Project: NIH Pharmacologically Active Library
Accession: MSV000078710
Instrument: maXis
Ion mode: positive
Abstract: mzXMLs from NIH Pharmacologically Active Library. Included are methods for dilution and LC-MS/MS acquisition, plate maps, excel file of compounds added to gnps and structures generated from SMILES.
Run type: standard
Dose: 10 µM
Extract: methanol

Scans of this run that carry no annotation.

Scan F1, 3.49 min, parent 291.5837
103.054;140,
118.922;372,
130.067;1000,
132.082;176,
136.931;488,
144.086;236,
145.051;164,
154.030;184,
154.945;160,
159.088;160,
171.071;152,
175.948;172,
193.966;160,
196.079;168,
202.020;224,
212.971;176,
221.098;152,
222.026;180,
229.951;168,
230.072;188,
240.029;184,
243.988;144

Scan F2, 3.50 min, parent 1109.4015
86.863;119,
123.034;91,
195.102;89,
237.062;243,
317.033;87,
323.154;103,
340.165;186,
340.185;87,
363.154;121,
376.782;87,
419.782;107,
420.127;1000,
421.129;265,
440.135;101,
505.071;93,
544.024;83,
566.183;121,
816.181;87,
817.233;85,
820.616;83,
859.581;105,
861.899;101

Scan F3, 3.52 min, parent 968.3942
126.129;370,
127.130;57,
341.204;20,
377.183;98,
379.179;28,
407.167;23,
425.187;1000,
426.189;178,
427.184;291,
428.186;90

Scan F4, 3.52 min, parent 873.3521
84.898;28,
111.025;26,
126.128;299,
127.133;47,
193.102;24,
228.064;36,
248.205;27,
258.072;57,
259.080;38,
303.033;25,
317.234;30,
321.182;32,
389.211;62,
411.192;1000,
412.195;236,
413.194;83,
447.165;681,
448.167;126,
449.166;365,
450.172;43,
451.170;25,
465.177;86

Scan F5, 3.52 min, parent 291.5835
96.129;160,
103.053;217,
118.922;487,
124.067;171,
130.067;1000,
131.072;185,
136.933;527,
154.944;120,
169.071;142,
170.065;134,
172.956;148,
175.939;134,
188.063;140,
190.965;208,
193.954;219,
195.082;122,
204.009;120,
211.968;154,
215.053;125,
263.032;142,
277.085;140,
280.045;125

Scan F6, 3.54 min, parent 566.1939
120.968;99,
154.083;50,
159.095;75,
182.067;55,
188.044;252,
210.053;65,
216.896;96,
227.081;458,
237.063;1000,
238.065;189,
239.068;58,
318.183;50,
322.151;105,
323.011;52,
323.150;64,
340.163;634,
341.164;156,
402.122;64,
420.131;438,
421.131;90,
422.130;52,
454.094;90

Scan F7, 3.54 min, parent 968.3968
51.911;72,
126.128;603,
126.170;66,
127.133;100,
128.132;57,
290.828;59,
295.069;59,
302.337;62,
342.062;57,
349.330;63,
377.180;147,
378.185;111,
389.210;148,
407.160;77,
408.176;55,
420.190;57,
425.185;1000,
426.189;246,
427.182;574,
428.186;102,
502.065;61,
681.576;57

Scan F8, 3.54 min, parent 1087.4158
117.070;70,
159.090;448,
187.058;73,
187.088;112,
188.073;134,
205.092;124,
206.105;73,
221.065;87,
272.175;389,
273.178;103,
285.954;75,
300.172;87,
318.181;240,
334.127;83,
352.139;970,
353.142;295,
380.137;251,
397.147;72,
398.146;1000,
399.152;181,
400.140;74,
464.156;98

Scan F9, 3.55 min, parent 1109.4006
227.081;98,
237.065;231,
238.066;33,
260.871;44,
302.081;41,
322.150;137,
340.163;230,
341.165;37,
364.341;37,
390.125;42,
392.125;39,
402.107;51,
403.122;34,
419.968;33,
420.000;35,
420.130;1000,
421.133;200,
422.133;41,
492.129;42,
556.226;37,
566.185;121,
746.229;37

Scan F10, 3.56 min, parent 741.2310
191.898;63,
283.282;55,
284.026;59,
330.182;62,
357.016;61,
358.038;79,
358.993;53,
374.065;70,
387.053;67,
400.138;55,
402.076;464,
403.080;110,
403.142;52,
404.072;283,
406.181;58,
419.786;65,
420.086;1000,
421.087;218,
422.083;281,
423.093;163,
518.089;53,
597.064;55

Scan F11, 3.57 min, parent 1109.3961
120.963;318,
188.061;318,
191.111;225,
237.060;517,
322.170;219,
340.158;298,
341.154;232,
394.983;305,
412.098;305,
420.134;1000,
421.133;245,
454.098;285,
518.914;225,
566.193;245,
592.060;292,
612.949;219,
672.069;219,
693.317;252,
714.656;238,
882.364;351,
890.684;285,
1013.949;225

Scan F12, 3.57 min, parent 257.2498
116.122;177,
117.059;261,
118.075;182,
119.068;182,
122.060;197,
123.027;271,
132.084;419,
133.083;222,
134.086;187,
146.087;286,
146.100;394,
147.098;217,
148.084;187,
154.067;202,
161.105;187,
166.084;414,
168.056;1000,
169.071;251,
180.058;301,
208.122;232,
245.102;251,
250.150;241
